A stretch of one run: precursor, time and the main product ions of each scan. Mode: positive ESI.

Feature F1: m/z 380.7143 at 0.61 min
1) 252.073|100
2) 234.062|14
3) 206.067|10
4) 192.052|15
5) 188.056|15
6) 162.077|22
7) 136.062|11

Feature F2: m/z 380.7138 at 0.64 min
1) 252.072|100
2) 234.062|15
3) 206.067|9
4) 192.052|16
5) 188.057|15
6) 162.077|22
7) 136.062|15

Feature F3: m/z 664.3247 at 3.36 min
1) 622.030|11
2) 521.281|15
3) 520.276|42
4) 355.194|10
5) 346.125|10
6) 328.119|10
7) 316.151|9
8) 245.076|14
9) 226.155|36
10) 201.124|34
11) 187.104|10
12) 173.127|100
13) 129.101|31
14) 120.081|12

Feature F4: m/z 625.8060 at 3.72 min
1) 624.032|17
2) 623.032|100
3) 622.029|52
4) 577.334|5
5) 558.018|4
6) 541.011|8
7) 540.006|11
8) 477.987|5
9) 283.177|9
10) 274.118|4
11) 246.124|9
12) 159.092|4
13) 129.102|5

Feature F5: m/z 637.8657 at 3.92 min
1) 543.251|15
2) 542.252|54
3) 538.242|48
4) 537.239|100
5) 536.236|86
6) 524.244|16
7) 301.153|15
8) 285.154|15
9) 279.135|13
10) 227.176|23
11) 214.117|29
12) 199.178|18
13) 186.124|43
14) 86.096|13

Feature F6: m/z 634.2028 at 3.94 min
1) 613.369|5
2) 555.250|5
3) 554.247|12
4) 538.235|12
5) 537.234|29
6) 536.236|100
7) 518.214|5
8) 229.154|4
9) 186.126|10
10) 171.114|5
11) 120.080|7

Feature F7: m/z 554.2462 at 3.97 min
1) 554.246|100
2) 538.235|2
3) 537.241|11
4) 536.236|25
5) 519.226|3
6) 518.227|9
7) 500.214|2
8) 462.268|1
9) 249.123|3
10) 229.157|3
11) 180.103|1
12) 159.090|2
13) 126.020|1
14) 120.082|4

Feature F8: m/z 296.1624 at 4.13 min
1) 285.161|100
2) 283.147|18
3) 271.144|23
4) 270.131|19
5) 269.128|22
6) 225.139|25
7) 212.131|14
8) 211.123|49
9) 164.072|30
10) 136.073|24
11) 126.092|22
12) 125.082|22
13) 124.076|61
14) 110.060|26

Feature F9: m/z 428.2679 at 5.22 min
1) 411.221|11
2) 373.272|15
3) 357.269|6
4) 356.267|34
5) 355.264|100
6) 259.169|5
7) 247.168|5
8) 245.152|6
9) 213.163|7
10) 159.119|5
11) 147.120|7
12) 145.103|7
13) 133.099|5
14) 119.084|5

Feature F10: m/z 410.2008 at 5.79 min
1) 392.192|6
2) 355.261|8
3) 238.069|8
4) 237.077|13
5) 236.074|100
6) 222.055|6
7) 221.050|9
8) 208.079|8
9) 159.119|5
10) 133.100|7
11) 123.116|5
12) 119.084|17

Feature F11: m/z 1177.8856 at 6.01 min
1) 786.597|6
2) 785.593|11
3) 376.293|4
4) 375.290|16
5) 358.282|26
6) 357.279|100
7) 339.268|5

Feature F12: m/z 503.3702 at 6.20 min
1) 503.370|100
2) 501.352|31
3) 500.340|12
4) 486.367|4
5) 485.365|16
6) 361.273|5
7) 133.099|4
8) 105.072|4

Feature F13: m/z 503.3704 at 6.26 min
1) 503.371|100
2) 501.351|24
3) 500.338|11
4) 487.359|5
5) 486.369|7
6) 485.362|37
7) 457.231|11
8) 361.271|19
9) 337.278|6
10) 330.281|9
11) 107.084|5

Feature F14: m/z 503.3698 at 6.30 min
1) 503.371|100
2) 501.352|52
3) 485.354|7
4) 483.338|6
5) 315.190|9

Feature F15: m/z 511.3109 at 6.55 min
1) 231.032|36
2) 191.105|5
3) 189.127|6
4) 175.111|5
5) 161.093|4
6) 152.077|13
7) 151.076|100

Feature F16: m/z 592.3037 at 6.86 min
1) 466.231|13
2) 461.244|5
3) 460.236|8
4) 443.235|7
5) 442.230|28
6) 303.169|19
7) 302.158|23
8) 301.155|100
9) 180.102|44

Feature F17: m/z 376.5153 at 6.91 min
1) 337.208|5
2) 150.098|12
3) 149.095|100
4) 121.100|6
5) 93.070|7

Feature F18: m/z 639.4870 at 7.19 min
1) 639.486|21
2) 376.243|12
3) 375.242|48
4) 358.235|22
5) 357.232|100
6) 340.225|12
7) 339.220|58
8) 321.211|8

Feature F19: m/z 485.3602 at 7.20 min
1) 485.360|100
2) 319.256|2
3) 189.163|2

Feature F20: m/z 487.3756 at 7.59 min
1) 487.372|100
2) 485.357|15
3) 485.318|13
4) 480.268|6
5) 479.267|14
6) 461.258|12
7) 450.257|7
8) 449.267|19
9) 443.249|11
10) 330.204|11
11) 329.199|24
12) 312.191|7
13) 311.195|7
14) 187.037|7

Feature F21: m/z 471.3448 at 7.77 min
1) 471.344|100
2) 322.283|4
3) 321.279|12
4) 253.161|7
5) 151.075|12

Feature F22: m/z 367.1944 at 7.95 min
1) 367.195|100
2) 324.326|11
3) 311.134|4
4) 267.091|5
5) 227.060|6
6) 191.038|4
7) 187.027|5
8) 169.021|4
9) 56.966|4

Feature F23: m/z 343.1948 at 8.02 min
1) 343.195|100
2) 281.110|4
3) 229.076|3
4) 201.042|5
5) 183.032|4
6) 171.036|5
7) 153.023|3
8) 151.007|4

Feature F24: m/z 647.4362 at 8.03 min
1) 362.210|9
2) 361.205|44
3) 344.198|22
4) 343.195|100

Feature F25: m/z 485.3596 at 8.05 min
1) 485.360|100
2) 483.318|4
3) 482.370|2
4) 322.279|5
5) 321.277|18

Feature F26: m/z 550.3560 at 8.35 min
1) 533.345|10
2) 532.342|12
3) 238.068|5
4) 237.077|12
5) 236.074|100
6) 222.057|5

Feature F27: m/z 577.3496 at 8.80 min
1) 577.350|100
2) 557.456|2
3) 461.358|1
4) 391.353|1
5) 389.344|1
6) 279.231|1
7) 257.078|1
8) 163.153|1
9) 138.049|1
10) 137.130|1
11) 97.101|1

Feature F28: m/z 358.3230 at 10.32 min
1) 343.304|16
2) 273.220|14
3) 220.177|22
4) 219.174|100
5) 217.156|5
6) 203.145|17
7) 163.112|7
8) 161.096|6

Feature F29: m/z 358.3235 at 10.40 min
1) 344.305|8
2) 343.300|17
3) 301.251|5
4) 274.222|5
5) 273.220|14
6) 220.179|22
7) 219.174|100
8) 205.158|8
9) 203.144|19

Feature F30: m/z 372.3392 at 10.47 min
1) 234.194|13
2) 233.189|100
3) 217.158|20
4) 177.128|4

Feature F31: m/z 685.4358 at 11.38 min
1) 685.435|100

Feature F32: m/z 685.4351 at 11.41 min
1) 685.434|100
2) 190.901|2

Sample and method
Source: Mus musculus
MS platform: impact
Study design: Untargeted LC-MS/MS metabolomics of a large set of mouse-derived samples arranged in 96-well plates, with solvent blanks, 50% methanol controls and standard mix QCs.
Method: C18 RP-UHPLC, Bruker Maxis Impact, positive mode LC-MS/MS
